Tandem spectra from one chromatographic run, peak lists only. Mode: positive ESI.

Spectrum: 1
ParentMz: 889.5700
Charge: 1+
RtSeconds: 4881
mz_array: [283.0254, 283.9813, 505.4225, 589.7333, 590.7339, 592.7460, 603.7283, 605.4155, 606.6046, 607.5593, 628.5936, 629.7065, 694.4360, 758.7277, 804.5605, 829.0529, 871.5665, 872.8723]
intensity_array: [21, 12, 17, 13, 32, 22, 13, 12, 11, 11, 15, 59, 11, 100, 16, 10, 43, 39]

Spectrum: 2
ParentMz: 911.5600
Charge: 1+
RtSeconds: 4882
mz_array: [283.0630, 629.6712, 649.6021, 650.7844, 651.6014]
intensity_array: [28, 20, 8, 7, 100]

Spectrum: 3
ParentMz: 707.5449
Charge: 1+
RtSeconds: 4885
mz_array: [183.9918, 185.1514, 561.6968, 580.5387, 581.4578, 583.6705, 592.3300, 595.6526, 689.7726]
intensity_array: [100, 15, 6, 5, 6, 9, 9, 5, 7]

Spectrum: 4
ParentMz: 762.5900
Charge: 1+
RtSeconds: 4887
mz_array: [184.0197, 184.9853, 186.0749, 378.3254, 577.6505, 621.5087, 719.6219, 744.6707]
intensity_array: [100, 26, 12, 6, 18, 5, 6, 5]

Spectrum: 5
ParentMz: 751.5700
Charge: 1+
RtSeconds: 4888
mz_array: [277.2158, 359.4311, 361.3921, 362.2596, 364.2542, 365.3551, 366.2729, 387.3714, 388.3466, 390.2288, 391.3650, 392.4132, 393.3175, 511.4050, 610.5023, 627.5909, 733.6175, 734.7090]
intensity_array: [26, 12, 15, 12, 64, 100, 13, 30, 62, 88, 65, 23, 29, 21, 29, 40, 75, 18]

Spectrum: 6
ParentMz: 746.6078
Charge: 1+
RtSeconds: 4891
mz_array: [184.0036, 184.8810, 605.5582, 703.5616]
intensity_array: [100, 5, 84, 12]

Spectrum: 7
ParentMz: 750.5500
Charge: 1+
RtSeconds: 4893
mz_array: [359.3324, 361.3077, 364.2352, 365.2919, 387.2729, 390.2327, 392.3366, 609.6140, 626.5823, 707.6436, 732.5659, 733.5208]
intensity_array: [5, 17, 100, 7, 42, 57, 21, 18, 15, 5, 30, 5]

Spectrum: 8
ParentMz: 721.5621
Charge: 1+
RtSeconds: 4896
mz_array: [184.0412, 185.0683, 469.2504, 479.5349, 482.3279, 548.4957, 551.6855, 580.5082, 595.4539, 596.3687, 597.5981, 606.5323, 659.5264, 661.5110, 679.7759, 686.1165, 703.7950, 704.6363]
intensity_array: [100, 31, 11, 5, 6, 8, 8, 8, 95, 8, 12, 100, 5, 12, 7, 6, 6, 20]

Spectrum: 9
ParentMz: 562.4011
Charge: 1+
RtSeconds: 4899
mz_array: [262.2707, 279.2962, 294.2981, 312.3051, 321.2872, 364.2557, 370.3480, 418.3728, 440.2523, 474.9270, 478.3886, 481.2689, 520.3296, 526.7024, 534.6053, 544.5244, 545.3904, 553.8149]
intensity_array: [14, 20, 15, 20, 13, 14, 17, 17, 20, 14, 13, 12, 12, 32, 42, 100, 52, 24]

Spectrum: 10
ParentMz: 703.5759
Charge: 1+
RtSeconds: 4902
mz_array: [184.0039, 340.3776, 364.3269, 365.3044, 685.6664]
intensity_array: [100, 4, 13, 9, 16]

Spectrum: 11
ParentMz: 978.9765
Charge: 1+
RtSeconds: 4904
mz_array: [499.4442, 565.5068, 571.3119, 628.2346, 648.7080, 649.6299, 691.7418, 705.7465, 833.7090, 842.7849, 847.5952, 887.5858, 893.7803, 894.6720, 921.6093, 925.1113, 960.7021, 961.9344]
intensity_array: [34, 25, 24, 25, 24, 23, 46, 71, 24, 28, 64, 33, 100, 43, 49, 28, 25, 94]

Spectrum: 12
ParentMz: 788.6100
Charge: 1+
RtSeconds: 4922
mz_array: [183.9982, 185.0110, 603.5981, 647.6511, 729.5935, 745.5417]
intensity_array: [100, 6, 26, 13, 7, 7]

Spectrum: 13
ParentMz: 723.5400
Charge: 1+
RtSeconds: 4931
mz_array: [249.2637, 364.2799, 365.3652, 577.7408, 599.5375, 608.5770, 625.6127, 649.4322, 664.4285, 705.5540]
intensity_array: [15, 9, 8, 7, 100, 6, 12, 5, 5, 10]

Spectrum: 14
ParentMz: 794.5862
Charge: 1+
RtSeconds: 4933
mz_array: [184.1029, 438.2756, 457.3263, 495.4839, 509.5618, 521.5859, 523.5373, 535.6133, 537.5357, 549.6213, 551.6187, 614.7692, 653.6066, 735.6606, 736.6956, 752.4975, 776.7391, 777.6545]
intensity_array: [53, 7, 7, 10, 10, 21, 81, 14, 11, 25, 13, 6, 100, 49, 7, 6, 14, 14]

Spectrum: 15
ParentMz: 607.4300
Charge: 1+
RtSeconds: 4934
mz_array: [132.1619, 149.1248, 265.3249, 266.2854, 267.2982, 322.2990, 495.4015, 533.8399, 551.4024, 552.3520, 589.4958, 598.5866]
intensity_array: [5, 4, 17, 17, 17, 5, 12, 4, 100, 5, 8, 11]

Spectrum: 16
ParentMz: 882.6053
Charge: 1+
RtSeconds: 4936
mz_array: [283.0808, 287.0794, 580.6874, 581.6972, 594.4273, 599.6507, 600.6034, 608.5948, 621.6055, 622.6769, 623.6489, 625.7072, 626.5031, 627.7386, 797.6945, 823.7020, 865.0616, 865.9344]
intensity_array: [22, 25, 39, 30, 14, 36, 46, 19, 34, 100, 23, 47, 17, 23, 17, 20, 23, 21]

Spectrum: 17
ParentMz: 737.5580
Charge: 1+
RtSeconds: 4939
mz_array: [184.0636, 185.0721, 263.2928, 283.3506, 301.3170, 319.1629, 440.9847, 475.4150, 519.4485, 601.5314, 602.4843, 613.6395, 639.4046, 663.5010, 679.4410, 719.2422, 719.9495, 725.1452]
intensity_array: [7, 7, 100, 12, 14, 8, 9, 9, 9, 35, 13, 45, 12, 7, 8, 19, 18, 13]

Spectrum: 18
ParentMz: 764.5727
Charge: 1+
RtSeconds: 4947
mz_array: [184.1126, 378.2522, 387.4644, 437.1863, 439.9051, 493.5191, 507.4756, 519.4937, 521.5665, 579.7002, 623.5845, 663.3825, 704.5166, 705.6735, 731.5489, 746.8722, 747.7935, 753.2228]
intensity_array: [40, 43, 7, 5, 6, 44, 5, 9, 13, 14, 100, 9, 7, 35, 7, 57, 7, 9]

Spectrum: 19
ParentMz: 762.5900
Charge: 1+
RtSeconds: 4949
mz_array: [184.0283, 185.0076, 186.0170, 577.5270, 744.5950]
intensity_array: [100, 21, 10, 14, 6]

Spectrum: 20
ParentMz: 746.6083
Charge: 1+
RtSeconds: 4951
mz_array: [183.9961, 184.8737, 605.5356, 703.4930]
intensity_array: [100, 6, 78, 16]

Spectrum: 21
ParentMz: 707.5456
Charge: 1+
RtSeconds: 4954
mz_array: [184.0493, 185.0213, 341.3259, 561.6589, 580.4931, 581.5563, 583.5458, 592.3893, 604.6245, 689.5593, 690.3738]
intensity_array: [100, 21, 5, 5, 6, 4, 8, 5, 6, 5, 5]

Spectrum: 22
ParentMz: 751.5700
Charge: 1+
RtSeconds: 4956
mz_array: [360.3237, 362.3411, 364.2424, 365.3025, 387.4022, 388.3101, 390.2771, 391.3052, 392.3204, 393.3541, 610.6946, 627.6541, 628.5471, 708.6873, 709.8040, 722.0612, 733.5569, 734.4722]
intensity_array: [13, 20, 100, 51, 53, 46, 44, 68, 15, 35, 24, 42, 7, 19, 10, 7, 64, 21]

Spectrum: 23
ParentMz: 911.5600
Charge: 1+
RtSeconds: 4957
mz_array: [283.0377, 629.6285, 649.6303, 650.6278, 651.5933, 669.7300]
intensity_array: [29, 14, 7, 7, 100, 6]

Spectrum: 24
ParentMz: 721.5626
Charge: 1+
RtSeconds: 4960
mz_array: [184.0299, 185.1148, 469.2825, 542.5713, 580.6023, 592.5507, 595.4147, 597.6462, 606.4678, 661.6008, 685.6682, 703.6785, 704.5532]
intensity_array: [100, 26, 12, 5, 25, 14, 89, 26, 62, 13, 4, 12, 20]

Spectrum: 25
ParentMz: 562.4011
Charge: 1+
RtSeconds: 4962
mz_array: [237.1379, 256.1296, 281.3515, 289.8484, 336.3787, 341.1557, 367.4446, 421.4320, 435.1490, 457.0906, 458.5044, 475.2695, 502.2616, 503.2397, 520.4863, 526.3674, 544.5457, 545.5679]
intensity_array: [12, 11, 9, 10, 17, 16, 13, 15, 20, 11, 10, 13, 11, 11, 13, 15, 100, 26]

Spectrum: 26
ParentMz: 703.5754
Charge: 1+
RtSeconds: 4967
mz_array: [184.0216, 340.3842, 364.2598, 365.2888, 685.6871]
intensity_array: [100, 5, 20, 15, 23]

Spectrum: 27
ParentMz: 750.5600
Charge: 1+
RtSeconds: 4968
mz_array: [185.1238, 359.4098, 361.3149, 364.2962, 365.3712, 366.4114, 387.2892, 390.2930, 391.2603, 392.2566, 609.7050, 626.5793, 691.6626, 707.5576, 732.5907, 733.5560]
intensity_array: [5, 6, 14, 100, 6, 6, 73, 64, 6, 26, 14, 14, 4, 18, 39, 6]

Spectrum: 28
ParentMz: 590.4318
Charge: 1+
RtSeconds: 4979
mz_array: [265.2759, 291.3279, 307.3413, 476.5392, 502.4647, 556.3826, 572.6859, 573.5413, 582.4382]
intensity_array: [8, 5, 5, 7, 4, 4, 22, 100, 5]

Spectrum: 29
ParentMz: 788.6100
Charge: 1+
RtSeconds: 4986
mz_array: [184.0059, 184.9733, 603.5681, 647.5982, 729.6266, 745.6350, 771.6652]
intensity_array: [100, 6, 31, 8, 6, 9, 7]

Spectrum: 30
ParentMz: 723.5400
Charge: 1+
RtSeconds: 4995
mz_array: [269.9816, 359.4225, 364.4350, 365.3342, 385.4358, 507.5220, 577.6380, 596.5148, 597.3657, 599.5626, 600.7020, 603.6733, 608.3061, 625.5548, 664.6132, 680.6440, 705.6544, 706.7386]
intensity_array: [6, 10, 9, 7, 4, 5, 8, 7, 7, 100, 4, 5, 4, 19, 13, 5, 20, 13]

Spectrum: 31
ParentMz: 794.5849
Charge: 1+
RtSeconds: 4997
mz_array: [183.9865, 457.2263, 459.3927, 463.4523, 495.4907, 521.4675, 523.5889, 535.5662, 549.6111, 550.7540, 551.6785, 614.7603, 653.6273, 734.7257, 735.5638, 736.5419, 776.7100, 777.6495]
intensity_array: [47, 18, 17, 8, 13, 33, 100, 11, 28, 6, 12, 8, 81, 6, 67, 11, 11, 23]

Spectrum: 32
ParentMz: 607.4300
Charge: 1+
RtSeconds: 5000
mz_array: [247.2868, 265.2244, 266.2503, 267.3142, 321.3853, 495.3352, 532.6846, 551.3779, 552.4951, 590.3547, 598.6279]
intensity_array: [4, 21, 18, 16, 7, 14, 4, 100, 4, 7, 5]

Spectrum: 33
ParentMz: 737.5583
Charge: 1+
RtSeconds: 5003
mz_array: [184.2126, 247.2201, 263.2952, 301.3367, 323.2561, 339.3801, 401.4749, 475.4493, 519.4057, 583.6018, 591.5819, 601.6824, 608.5464, 613.5120, 625.4896, 663.6775, 719.5522, 720.1752]
intensity_array: [24, 9, 100, 10, 14, 8, 14, 32, 15, 10, 9, 30, 11, 26, 8, 25, 16, 12]

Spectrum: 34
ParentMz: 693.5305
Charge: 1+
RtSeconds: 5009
mz_array: [184.0764, 185.1221, 233.1924, 295.1813, 309.2509, 409.3662, 437.3097, 469.2448, 569.9180, 591.3763, 619.2162, 633.3875, 636.0556, 637.4971, 649.2811, 658.3944, 675.7334, 676.6505]
intensity_array: [100, 9, 8, 7, 7, 19, 13, 10, 17, 10, 18, 9, 9, 21, 12, 15, 44, 29]

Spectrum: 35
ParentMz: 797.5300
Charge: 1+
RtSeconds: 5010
mz_array: [120.9661, 135.0838, 184.0731, 185.0757, 195.0024, 339.2886, 361.2707, 441.2366, 459.2470, 797.5335]
intensity_array: [17, 4, 69, 9, 12, 59, 8, 20, 100, 8]

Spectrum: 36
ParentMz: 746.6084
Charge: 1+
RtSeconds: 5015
mz_array: [184.0202, 605.5905, 703.5762]
intensity_array: [100, 83, 14]

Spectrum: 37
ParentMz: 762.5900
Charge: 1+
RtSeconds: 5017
mz_array: [184.0084, 184.9708, 186.0304, 378.2599, 577.6206, 621.7060, 719.5398]
intensity_array: [100, 25, 10, 7, 20, 6, 5]

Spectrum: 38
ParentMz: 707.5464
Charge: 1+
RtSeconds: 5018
mz_array: [184.0095, 185.0968, 351.2665, 561.6069, 581.3918, 583.5546, 592.5255, 647.3952, 689.6394]
intensity_array: [100, 15, 4, 6, 8, 6, 7, 7, 9]

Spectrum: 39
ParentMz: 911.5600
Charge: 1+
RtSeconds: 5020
mz_array: [282.9965, 629.7542, 649.7042, 650.6602, 651.6055, 669.6505]
intensity_array: [42, 16, 6, 6, 100, 5]

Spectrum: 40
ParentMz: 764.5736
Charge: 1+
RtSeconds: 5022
mz_array: [184.0153, 185.0388, 186.0302, 283.2683, 378.3924, 480.8355, 493.4896, 505.6700, 508.0494, 521.5082, 579.6856, 623.5197, 696.3394, 705.6286, 721.4830, 740.9954, 746.6652, 747.6841]
intensity_array: [22, 8, 7, 5, 17, 5, 30, 8, 6, 19, 6, 100, 5, 19, 13, 6, 32, 7]

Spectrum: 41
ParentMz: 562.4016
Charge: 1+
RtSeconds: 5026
mz_array: [245.1239, 263.1595, 280.1869, 298.1672, 310.3084, 312.2496, 325.3802, 393.3196, 436.3957, 448.4929, 502.3771, 503.2341, 506.2969, 520.2581, 526.5452, 527.5938, 544.5079, 545.3922]
intensity_array: [7, 8, 22, 7, 6, 9, 6, 6, 6, 5, 29, 7, 5, 6, 11, 6, 100, 52]

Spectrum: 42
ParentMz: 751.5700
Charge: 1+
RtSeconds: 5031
mz_array: [277.1398, 328.8459, 361.2891, 362.2977, 364.2210, 365.3508, 387.3040, 388.2765, 390.3196, 391.3120, 392.1846, 393.4049, 610.6057, 627.6533, 628.3510, 692.4982, 708.6247, 733.6625]
intensity_array: [12, 13, 11, 15, 100, 75, 36, 44, 57, 47, 15, 26, 28, 25, 13, 14, 18, 64]

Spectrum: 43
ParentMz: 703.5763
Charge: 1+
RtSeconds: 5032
mz_array: [184.0478, 339.3004, 340.3330, 364.2853, 365.2633, 685.6197, 703.5775]
intensity_array: [100, 5, 6, 24, 20, 17, 10]

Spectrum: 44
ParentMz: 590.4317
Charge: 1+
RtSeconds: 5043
mz_array: [443.4489, 530.5134, 531.3020, 572.5122, 573.4234]
intensity_array: [5, 5, 5, 18, 100]

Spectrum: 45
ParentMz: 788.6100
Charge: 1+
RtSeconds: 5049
mz_array: [184.0574, 184.9295, 603.6182, 647.5322, 729.6333, 745.7133, 771.6254]
intensity_array: [100, 5, 32, 7, 12, 7, 5]

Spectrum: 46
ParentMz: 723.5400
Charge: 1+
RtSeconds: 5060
mz_array: [364.4096, 365.3545, 597.5007, 599.5733, 625.5635, 663.6910, 664.5222, 705.6160, 706.6117]
intensity_array: [8, 6, 7, 100, 16, 5, 11, 12, 14]

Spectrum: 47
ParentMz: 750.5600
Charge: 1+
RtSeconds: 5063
mz_array: [361.2933, 364.2460, 365.2059, 386.2109, 387.3342, 390.3631, 392.3824, 493.4470, 609.6461, 707.6557, 720.4752, 732.7184]
intensity_array: [20, 100, 9, 5, 51, 79, 21, 5, 25, 11, 6, 38]

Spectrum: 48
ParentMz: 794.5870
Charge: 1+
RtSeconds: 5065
mz_array: [184.0798, 457.3431, 459.2972, 495.5880, 509.4954, 521.5381, 523.5677, 535.5494, 537.4235, 549.5008, 551.7007, 577.5920, 632.8768, 653.6526, 735.6409, 751.6149, 776.6594, 777.7450]
intensity_array: [89, 10, 13, 9, 10, 37, 76, 20, 17, 30, 13, 7, 7, 100, 60, 10, 13, 15]

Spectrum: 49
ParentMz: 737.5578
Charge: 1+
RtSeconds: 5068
mz_array: [184.1319, 185.0765, 263.2076, 303.2556, 339.2659, 473.2080, 475.4109, 529.2819, 579.0599, 597.4850, 601.6164, 625.5656, 663.4171, 677.5551, 679.5227, 718.9716, 719.7704, 720.7445]
intensity_array: [16, 16, 100, 15, 12, 13, 25, 17, 11, 23, 25, 14, 49, 20, 13, 11, 37, 29]

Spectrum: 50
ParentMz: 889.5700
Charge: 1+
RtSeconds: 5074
mz_array: [283.1111, 284.0541, 285.0061, 505.3365, 590.6912, 604.6669, 605.8810, 606.5901, 607.6967, 628.6334, 629.5789, 753.5629, 758.5751, 769.5507, 772.6027, 804.6786, 871.7393, 872.7556]
intensity_array: [47, 14, 16, 38, 25, 11, 24, 11, 10, 21, 100, 17, 45, 10, 29, 31, 45, 33]

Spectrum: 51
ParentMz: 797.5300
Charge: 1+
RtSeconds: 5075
mz_array: [120.9660, 184.0729, 185.0767, 195.0012, 339.2890, 361.2661, 441.2364, 459.2467, 797.5331]
intensity_array: [13, 43, 5, 8, 49, 4, 18, 100, 11]

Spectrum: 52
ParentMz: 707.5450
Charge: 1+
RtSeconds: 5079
mz_array: [184.0967, 185.0566, 303.1840, 581.3639, 583.6394, 592.5038, 609.6191, 661.4720, 689.7092, 690.8731]
intensity_array: [100, 18, 5, 5, 9, 7, 4, 8, 16, 5]

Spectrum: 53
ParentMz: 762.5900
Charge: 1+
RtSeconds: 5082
mz_array: [184.0150, 185.0048, 185.9763, 577.5413]
intensity_array: [100, 20, 9, 18]

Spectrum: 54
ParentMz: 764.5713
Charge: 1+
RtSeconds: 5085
mz_array: [184.0952, 270.9851, 378.3539, 387.3633, 463.5450, 493.3861, 507.4935, 519.5789, 521.5186, 547.5536, 577.5529, 579.5887, 605.9636, 623.5706, 705.6063, 706.5260, 721.8097, 746.8517]
intensity_array: [24, 5, 16, 6, 6, 18, 8, 5, 10, 7, 6, 11, 5, 100, 10, 8, 10, 28]

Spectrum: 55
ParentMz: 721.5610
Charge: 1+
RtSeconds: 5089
mz_array: [184.0076, 185.0452, 465.4022, 482.4673, 493.4915, 580.5107, 595.4653, 597.5625, 606.4479, 609.5773, 623.5286, 636.4411, 637.4316, 661.5473, 677.4139, 686.7343, 703.7902, 704.5884]
intensity_array: [100, 22, 7, 5, 5, 6, 60, 14, 73, 7, 6, 7, 5, 29, 7, 5, 21, 9]

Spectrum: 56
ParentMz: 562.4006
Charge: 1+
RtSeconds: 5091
mz_array: [236.2520, 237.2586, 263.2969, 280.2000, 307.2576, 316.3153, 405.4175, 461.2619, 468.0062, 477.0011, 502.6699, 503.4004, 505.5721, 517.4040, 520.0375, 535.3824, 544.6035, 545.4420]
intensity_array: [21, 31, 29, 21, 27, 21, 29, 47, 23, 19, 24, 31, 27, 51, 21, 20, 100, 97]

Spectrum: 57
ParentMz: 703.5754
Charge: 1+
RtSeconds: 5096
mz_array: [184.0307, 339.4082, 364.3509, 365.2994, 605.6511, 685.7032]
intensity_array: [100, 5, 18, 15, 5, 22]

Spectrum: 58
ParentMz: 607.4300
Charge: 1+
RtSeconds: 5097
mz_array: [247.2727, 248.2555, 265.1761, 266.2601, 267.3302, 268.3354, 279.2252, 321.3715, 495.3495, 532.6113, 551.3588, 589.7588, 590.6802, 598.5065]
intensity_array: [6, 9, 17, 11, 13, 5, 6, 11, 7, 10, 100, 12, 6, 10]

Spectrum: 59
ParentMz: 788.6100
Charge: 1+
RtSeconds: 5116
mz_array: [184.0705, 185.1713, 603.7006, 647.5635, 729.6353, 730.5975, 745.6152, 770.6234, 771.6701]
intensity_array: [100, 6, 38, 8, 10, 6, 6, 5, 7]

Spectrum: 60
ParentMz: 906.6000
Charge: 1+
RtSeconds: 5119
mz_array: [578.1880, 579.6989, 604.6052, 605.5897, 607.6274, 633.7819, 635.5800, 646.5409, 649.5382, 661.9000, 664.0463, 664.6471, 770.7999, 782.9164, 819.7599, 821.0762, 821.7528, 889.5913]
intensity_array: [17, 10, 9, 45, 63, 14, 20, 22, 13, 10, 18, 22, 31, 24, 9, 23, 100, 18]

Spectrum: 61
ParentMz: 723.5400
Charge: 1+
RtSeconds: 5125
mz_array: [184.0894, 249.2592, 364.3556, 365.3638, 423.3163, 577.5486, 597.4716, 599.5367, 600.5024, 625.5535, 664.5240, 680.5155, 705.6691, 706.4788, 723.5438]
intensity_array: [6, 5, 19, 14, 9, 4, 7, 100, 7, 14, 8, 7, 14, 14, 13]

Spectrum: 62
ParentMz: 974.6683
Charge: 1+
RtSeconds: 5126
mz_array: [442.3348, 621.6739, 627.6100, 641.6965, 655.6674, 705.7787, 707.3051, 714.4673, 717.6928, 810.8271, 832.3846, 838.8298, 859.1313, 863.0179, 866.1267, 889.7039, 931.6346, 965.7339]
intensity_array: [27, 28, 76, 21, 39, 29, 21, 27, 23, 35, 36, 69, 32, 21, 32, 45, 34, 100]

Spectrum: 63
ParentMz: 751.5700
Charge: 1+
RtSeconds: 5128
mz_array: [277.3296, 327.8791, 361.4186, 364.3216, 365.3112, 367.2164, 387.3431, 388.3289, 390.3514, 391.2863, 392.3389, 393.3190, 610.6740, 627.7451, 708.6918, 709.5286, 733.7366, 734.5152]
intensity_array: [27, 7, 7, 100, 75, 9, 20, 30, 59, 42, 20, 18, 13, 28, 11, 8, 35, 10]

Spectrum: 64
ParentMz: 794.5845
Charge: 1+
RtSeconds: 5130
mz_array: [184.0011, 198.9510, 457.2824, 459.2728, 495.5439, 521.4673, 523.5482, 535.5444, 537.3663, 548.5740, 549.6407, 563.4745, 614.7233, 653.5546, 735.6078, 777.1417, 777.8606, 783.3237]
intensity_array: [71, 9, 8, 13, 21, 23, 98, 19, 6, 8, 21, 9, 12, 100, 91, 11, 21, 6]

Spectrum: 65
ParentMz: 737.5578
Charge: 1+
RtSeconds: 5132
mz_array: [184.0260, 263.3275, 301.2112, 451.4529, 457.2435, 475.3422, 519.3657, 527.6031, 591.7261, 597.3304, 601.7007, 602.8630, 613.4868, 663.7411, 678.1284, 681.4344, 719.8418, 731.1293]
intensity_array: [12, 100, 10, 9, 7, 27, 8, 9, 6, 7, 25, 17, 15, 7, 7, 6, 22, 7]

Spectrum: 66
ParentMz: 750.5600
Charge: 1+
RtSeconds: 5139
mz_array: [359.2849, 361.4023, 364.3496, 365.3491, 387.3430, 390.2902, 392.3567, 450.9795, 609.6488, 626.7169, 707.5223, 732.6879, 733.6307]
intensity_array: [10, 25, 100, 8, 61, 57, 27, 4, 13, 5, 6, 37, 5]

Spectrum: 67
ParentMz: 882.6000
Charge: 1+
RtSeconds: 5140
mz_array: [283.0222, 287.0002, 288.0913, 328.8354, 474.4107, 577.6760, 578.5485, 579.5551, 580.6387, 581.7173, 599.6638, 600.6423, 601.6368, 622.6061, 623.6355, 625.4802, 795.6137, 797.5989]
intensity_array: [25, 20, 8, 8, 8, 10, 10, 17, 18, 15, 27, 19, 13, 100, 10, 10, 18, 11]

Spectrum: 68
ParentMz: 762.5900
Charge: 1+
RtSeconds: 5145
mz_array: [183.9903, 185.0175, 185.9881, 577.6544]
intensity_array: [100, 29, 12, 14]

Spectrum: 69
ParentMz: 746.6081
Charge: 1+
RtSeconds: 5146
mz_array: [184.0281, 605.5632, 703.5610]
intensity_array: [100, 94, 13]

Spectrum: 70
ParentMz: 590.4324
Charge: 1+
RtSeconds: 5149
mz_array: [279.3245, 447.2791, 449.5325, 490.4984, 516.5405, 529.8771, 571.9805, 573.3798]
intensity_array: [7, 8, 6, 6, 4, 11, 9, 100]

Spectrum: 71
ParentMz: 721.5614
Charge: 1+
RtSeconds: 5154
mz_array: [184.0087, 185.0701, 483.3256, 575.6321, 580.7507, 592.4843, 595.4250, 597.5313, 605.6367, 606.5092, 623.5411, 633.6379, 661.5593, 703.4083, 704.5460]
intensity_array: [100, 25, 7, 4, 11, 9, 75, 22, 11, 44, 4, 4, 29, 8, 24]

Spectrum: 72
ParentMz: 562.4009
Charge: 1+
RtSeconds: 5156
mz_array: [235.0736, 279.3285, 280.2644, 293.3296, 315.1748, 339.3391, 401.2634, 421.3657, 461.1947, 464.5255, 477.3640, 490.2955, 506.4581, 527.5209, 530.1299, 544.5701, 545.3761, 553.3732]
intensity_array: [15, 15, 42, 12, 20, 18, 14, 14, 11, 18, 15, 17, 16, 12, 30, 100, 16, 16]

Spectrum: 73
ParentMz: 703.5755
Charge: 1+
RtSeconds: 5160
mz_array: [184.0190, 339.2582, 340.3516, 364.3236, 365.2747, 685.5878, 686.5074]
intensity_array: [100, 5, 7, 18, 20, 26, 4]

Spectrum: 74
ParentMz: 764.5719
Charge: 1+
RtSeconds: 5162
mz_array: [184.0957, 186.1305, 378.3713, 379.4647, 493.5354, 519.4551, 521.6177, 531.3751, 547.7047, 584.6714, 605.5049, 609.8196, 623.5273, 689.4355, 705.5588, 721.6009, 746.9677, 748.9123]
intensity_array: [21, 7, 23, 6, 12, 6, 27, 6, 9, 8, 6, 5, 100, 6, 15, 10, 10, 7]

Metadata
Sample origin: Homo sapiens
Acquired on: LTQ Orbitrap Velos
Study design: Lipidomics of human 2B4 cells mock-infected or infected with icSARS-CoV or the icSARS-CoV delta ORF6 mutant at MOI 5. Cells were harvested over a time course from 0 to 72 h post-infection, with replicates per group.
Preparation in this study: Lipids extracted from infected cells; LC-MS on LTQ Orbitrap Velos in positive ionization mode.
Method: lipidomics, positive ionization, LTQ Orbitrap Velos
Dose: MOI 5
Time: 60 h post-infection
Treatment: icSARS-CoV infection
Strain: 2B4
Material: cells
Data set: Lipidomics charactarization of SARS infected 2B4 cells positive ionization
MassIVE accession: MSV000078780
